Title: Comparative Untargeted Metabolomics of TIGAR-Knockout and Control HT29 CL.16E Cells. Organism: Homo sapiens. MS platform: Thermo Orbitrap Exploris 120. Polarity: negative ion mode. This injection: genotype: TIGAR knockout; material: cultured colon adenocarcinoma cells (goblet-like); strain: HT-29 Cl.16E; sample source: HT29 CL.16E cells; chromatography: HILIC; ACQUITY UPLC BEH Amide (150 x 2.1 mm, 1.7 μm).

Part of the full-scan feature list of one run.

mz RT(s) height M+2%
388.2521 39 7.8e5 -
243.4984 39 3.7e6 -
791.4868 39 2.7e6 -
794.5064 39 6.1e5 19
240.0323 39 5.5e5 -
110.9758 39 4.6e5 -
146.9659 40 1.6e6 -
188.0387 40 2.5e6 -
80.9652 40 2.4e6 -
367.0640 40 5.3e5 -
793.5035 40 1.1e6 -
204.9812 41 4.0e6 -
146.9660 41 2.5e6 -
745.5027 41 2.3e6 17
773.5338 41 1.9e6 11
227.9972 41 1.8e6 -
717.4713 41 6.8e5 -
137.0244 41 5.9e5 -
174.0230 41 5.3e5 -
110.9758 41 4.9e5 -
204.9812 41 4.4e6 5
228.0262 41 1.3e6 -
161.9136 41 1.2e6 -
476.2781 41 5.5e5 -
474.2624 41 5.0e5 -
171.0121 41 4.9e5 -
339.0650 42 4.8e6 4
182.0459 42 4.3e6 -
138.0561 42 6.8e5 -
325.1576 42 8.1e5 -
264.1089 42 7.1e5 -
182.0207 42 5.8e5 -
369.0559 42 9.0e5 -
146.9660 43 3.3e6 -
354.1082 43 7.8e5 -
133.9918 43 9.4e5 -
373.1360 43 5.6e5 -
269.1391 43 3.3e6 4
351.0326 43 6.7e5 -
125.0164 44 1.8e6 -
127.0134 44 5.5e5 -
197.0011 44 8.4e5 33
557.3003 44 8.2e5 -
122.9758 44 4.4e6 -
271.2279 45 1.1e6 -
135.0122 45 3.2e6 5
277.1446 45 9.3e5 -
79.9573 45 7.4e5 -
76.9700 45 2.4e6 -
199.0612 46 2.0e6 -
747.5184 46 4.3e6 12
116.9286 46 1.7e6 -
745.5026 46 1.1e6 -
276.0296 46 7.3e5 -
140.9863 46 6.3e5 -
300.0878 46 5.3e5 -
122.9758 46 5.5e6 -
181.0507 46 1.9e6 -
119.0170 46 1.8e6 -
719.4870 46 1.2e6 -
160.9114 46 5.5e5 -
717.4710 46 5.1e5 -
137.9406 46 4.0e6 -
76.9700 46 3.0e6 -
162.9579 46 1.6e6 -
482.2942 46 7.1e5 -
164.9550 46 5.4e5 -
245.0407 46 4.7e5 -
137.9406 47 3.7e6 -
180.8421 47 2.1e6 -
178.8441 47 1.8e6 -
268.0439 47 1.7e6 -
155.0714 47 7.0e5 -
221.5076 47 4.7e5 -
202.0788 47 3.5e6 -
595.1772 47 7.9e5 -
206.0516 47 6.3e5 -
300.9484 47 5.3e5 -
405.0953 48 3.2e6 8
284.9744 48 2.7e6 102
182.8251 48 1.4e6 -
203.0866 48 1.2e6 -
302.9464 48 7.0e5 -
180.8270 48 6.9e5 -
611.1512 48 6.1e5 -
403.0489 48 4.7e5 -
344.1344 48 4.7e5 -
140.9193 48 2.4e6 -
184.8229 48 7.9e5 -
221.0222 48 1.9e6 -
115.0400 48 1.1e6 -
99.0088 48 1.0e6 -
178.8441 49 1.5e6 -
411.1033 49 6.8e5 -
353.0483 49 4.4e6 7
356.2623 49 3.4e6 -
355.2501 49 7.9e5 -
241.0250 49 6.3e5 -
115.0401 49 3.6e6 -
206.0207 49 7.3e5 -
205.0482 50 5.3e6 -
122.9758 50 4.3e6 -
354.2466 50 3.4e6 -
357.2657 50 8.7e5 -
151.0071 50 6.7e5 -
137.9406 50 4.1e6 -
342.2466 50 1.5e6 -
112.9611 50 1.3e6 -
210.9996 50 8.9e5 -
71.0138 50 6.9e5 -
556.2683 50 4.9e5 -
534.2855 50 8.9e5 -
350.2129 50 5.7e5 -
181.0507 50 1.7e6 -
162.9579 50 1.6e6 -
248.1140 50 5.3e5 -
122.9758 51 4.2e6 -
251.1418 51 1.8e6 -
447.1340 51 1.6e6 -
314.2161 51 6.7e5 -
221.0819 51 4.6e5 -
472.2186 51 3.2e6 -
211.0360 51 3.2e6 -
94.9654 51 8.8e5 -
400.0294 51 1.2e6 -
196.0171 51 8.9e5 -
400.0392 51 7.3e5 -
271.2279 51 5.3e5 -
299.1418 51 2.1e6 -
181.0506 51 1.6e6 -
198.5133 51 5.3e5 -
139.0765 52 4.3e6 -
399.0370 52 5.9e6 -
119.0170 52 1.8e6 -
139.9381 52 5.6e5 -
327.2330 52 1.0e6 -
420.0155 52 7.4e5 -
388.1549 53 5.9e6 3
129.0557 53 4.5e6 -
221.1547 53 1.2e6 -
236.1054 53 2.0e6 -
116.9286 53 1.9e6 -
433.3320 53 8.1e5 -
375.0994 53 6.9e5 -
373.1014 53 5.8e5 -
85.0295 53 8.1e5 -
538.4113 53 7.0e5 -
121.0295 53 1.0e6 -
129.0194 53 5.9e5 -
303.2330 54 5.0e5 -
119.0170 55 2.0e6 -
409.3108 55 9.1e5 -
311.2957 56 7.8e5 -
213.0517 56 3.0e6 -
917.1949 56 1.4e6 -
869.1774 56 7.6e5 -
385.2525 56 7.1e5 -
981.2070 56 6.9e5 -
853.1824 56 2.4e6 8
805.1652 56 1.0e6 12
789.1702 56 4.8e6 3
137.9406 56 4.1e6 -
741.1528 56 1.7e6 7
250.1449 56 1.0e6 -
215.0925 56 5.9e5 -
641.3656 56 5.8e5 -
661.1453 57 5.6e6 9
139.0765 57 2.5e6 -
677.1401 57 1.6e6 25
170.9969 57 7.8e5 -
239.0597 57 7.4e5 -
699.1340 57 6.1e5 -
223.0284 57 1.5e6 -
613.1277 57 1.2e6 -
165.0408 57 8.6e5 -
635.1215 57 5.7e5 -
597.1328 57 4.9e6 16
279.2330 57 2.7e6 -
269.2486 57 2.0e6 -
535.1324 57 1.1e6 -
366.0300 57 9.1e5 62
515.1260 57 7.1e5 -
91.0220 57 6.7e5 -
549.1152 57 5.8e5 -
533.1203 57 2.2e6 -
267.2330 57 9.9e5 -
244.1377 57 7.3e5 -
471.1196 58 6.0e5 -
138.0196 58 2.5e6 -
99.0087 58 8.2e5 -
605.4059 58 7.4e5 -
209.0949 58 6.5e5 -
253.2174 58 2.1e6 16
152.0353 58 1.3e6 -
341.2691 58 1.0e6 -
138.0197 59 6.0e6 -
122.9758 59 4.3e6 -
697.3916 59 1.6e6 15
342.2466 59 9.7e5 -
76.9700 59 3.5e6 -
183.9675 59 1.0e6 -
121.0295 59 9.4e5 -
443.2472 59 7.3e5 -
553.2489 59 5.4e5 -
80.9651 59 1.2e6 -
79.9573 59 6.2e5 -
71.0138 59 5.8e5 -
165.0193 60 1.5e6 -
468.2882 60 7.9e5 -
139.9381 60 7.9e5 -
115.0037 60 7.0e5 -
234.9652 60 6.8e5 -
135.9710 60 4.7e5 -
205.1598 60 1.5e6 -
385.2525 60 7.3e5 -
139.0764 60 4.2e6 -
213.1860 60 4.9e5 -
284.2232 60 4.6e5 -
232.9681 61 2.2e6 -
343.1697 61 1.2e6 -
230.0040 61 5.1e5 -
80.9168 61 2.9e6 -
228.0069 61 1.2e6 -
541.1901 61 9.7e5 36
199.0530 61 4.8e5 -
260.0347 61 4.7e5 -
398.1039 61 4.6e5 -
80.9652 61 2.3e6 -
381.1913 61 9.7e5 -
277.0961 61 9.1e5 -
220.0285 61 9.0e5 -
437.2402 61 7.4e5 -
346.1170 61 5.4e5 -
119.0350 61 4.9e5 -
410.2212 62 4.9e6 35
116.9286 62 3.0e6 -
199.1704 62 2.8e6 -
336.3273 62 2.5e6 -
519.2519 62 2.3e6 32
515.3508 62 1.2e6 43
81.9721 62 7.3e5 -
417.2503 62 7.0e5 -
127.0765 62 6.3e5 -
95.9802 62 6.1e5 -
182.0129 62 5.2e5 -
417.3371 62 5.0e5 -
268.6004 62 4.7e5 -
297.2436 62 3.4e6 -
241.1194 62 2.8e6 -
335.1865 62 2.4e6 -
555.2728 62 1.9e6 -
479.3741 62 1.7e6 -
282.2803 62 1.5e6 -
326.1878 62 1.4e6 -
323.1157 62 9.8e5 -
186.0771 62 9.3e5 -
293.1799 62 7.0e5 -
140.9864 62 6.3e5 -
337.2056 62 6.2e5 -
319.0161 62 5.6e5 -
187.0612 62 5.5e5 -
117.9287 62 5.4e5 -
271.0759 62 5.3e5 -
230.0459 62 5.3e5 -
301.1662 62 5.2e5 -
300.0396 62 5.1e5 -
479.2777 62 4.9e5 -
177.0227 62 4.7e5 -
289.1017 62 4.7e6 6
125.0164 62 3.7e6 -
255.1139 62 3.4e6 -
310.1409 62 2.3e6 -
337.3113 62 1.5e6 -
526.2811 62 1.3e6 -
447.0899 62 1.1e6 92
352.3215 62 1.1e6 -
350.3059 62 1.1e6 -
208.0649 62 9.6e5 -
239.1038 62 9.3e5 -
248.0347 62 9.2e5 -
503.2814 62 8.9e5 -
203.0866 62 8.8e5 -
572.4818 62 8.6e5 33
226.0357 62 8.4e5 -
331.2675 62 8.4e5 -
536.5049 62 8.0e5 -
171.0663 62 7.2e5 -
187.0975 62 6.8e5 -
345.1854 62 6.6e5 -
291.1603 62 6.2e5 -
511.3043 62 6.1e5 -
359.5459 62 5.5e5 -
295.2279 62 5.1e5 -
498.2893 63 5.5e6 5
281.2487 63 4.0e6 -
269.2123 63 2.7e6 -
80.9743 63 2.0e6 -
268.1303 63 1.0e6 -
95.9761 63 9.1e5 -
166.0622 63 7.5e5 -
473.2824 63 6.9e5 -
381.2312 63 6.0e5 -
119.0170 63 2.4e6 -
288.1276 63 2.2e6 -
254.2490 63 2.1e6 -
256.1919 63 1.8e6 -
181.0507 63 1.5e6 29
393.2772 63 1.5e6 -
143.0714 63 1.3e6 -
186.1135 63 1.1e6 -
278.2490 63 1.1e6 -
451.2941 63 6.8e5 -
395.2744 63 6.4e5 -
558.2557 63 6.3e5 -
214.0090 63 5.9e5 -
324.2909 63 5.8e5 -
457.1500 63 5.5e5 -
353.1998 63 5.0e5 -
225.0517 63 4.8e5 -
164.0023 63 4.8e5 -
192.0489 63 3.4e6 -
199.0612 63 2.9e6 -
116.9286 63 2.8e6 -
121.9719 63 1.9e6 -
212.0120 63 1.5e6 -
866.5382 63 1.2e6 -
276.0297 63 8.9e5 -
365.2458 63 7.5e5 -
248.0800 63 6.8e5 -
421.2262 63 5.9e5 -
277.0136 63 5.9e5 -
367.2431 63 5.1e5 -
203.0822 63 5.0e5 -
309.1745 63 4.9e5 -
227.0673 63 4.9e5 -
137.9406 63 4.7e6 -
125.0164 63 4.2e6 -
76.9700 63 4.2e6 -
109.9421 63 7.4e5 -
342.1552 63 5.8e5 -
199.0071 63 5.2e5 -
296.2596 64 3.0e6 -
483.2734 64 7.6e5 -
249.0187 64 5.0e5 -
414.2129 64 3.6e6 -
379.0616 64 1.8e6 60
79.9573 65 4.4e6 -
294.2439 65 1.2e6 -
112.9611 65 1.1e6 -
481.2569 65 6.2e5 -
159.9686 65 4.7e5 -
171.1391 65 1.8e6 -
226.1813 65 1.0e6 -
262.9414 65 7.8e5 -
310.2389 65 7.3e5 -
79.9573 65 4.2e6 -
119.0170 65 1.9e6 -
158.9118 65 1.4e6 -
120.9755 65 8.9e5 -
559.5210 65 8.4e5 -
240.9595 65 7.0e5 -
292.2283 65 6.5e5 -
326.0317 65 5.8e5 -
299.2592 66 6.0e5 -
240.0561 66 4.9e5 -
87.0087 66 3.9e6 -
80.9743 66 7.2e5 -
555.2729 66 6.1e5 -
125.0164 66 4.9e6 -
197.0011 66 2.7e6 -
279.1238 66 1.8e6 -
449.1734 66 1.7e6 35
149.0608 66 1.1e6 -
827.4013 66 9.3e5 18
433.2028 66 7.6e5 -
456.2025 66 5.1e5 -
145.0506 66 5.0e5 -
127.0134 67 1.8e6 -
85.0295 67 1.4e6 -
298.2752 67 1.5e6 -
183.0607 67 5.2e5 -
296.2596 67 5.4e6 2
278.2490 67 2.8e6 -
509.2885 67 1.4e6 -
221.0222 67 7.7e5 -
241.0250 67 6.4e5 -
183.0612 67 6.0e5 -
205.0482 68 2.7e6 -
139.0765 68 5.3e6 -
158.9118 68 1.3e6 -
129.0194 68 7.7e5 -
370.3322 68 7.9e5 -
389.1212 68 6.3e5 -
178.0180 68 4.9e5 -
116.9286 69 1.8e6 -
160.9115 69 1.5e6 -
262.0124 69 8.6e5 -
326.2701 69 5.2e5 -
483.2727 69 6.4e5 14
139.0765 69 4.5e6 -
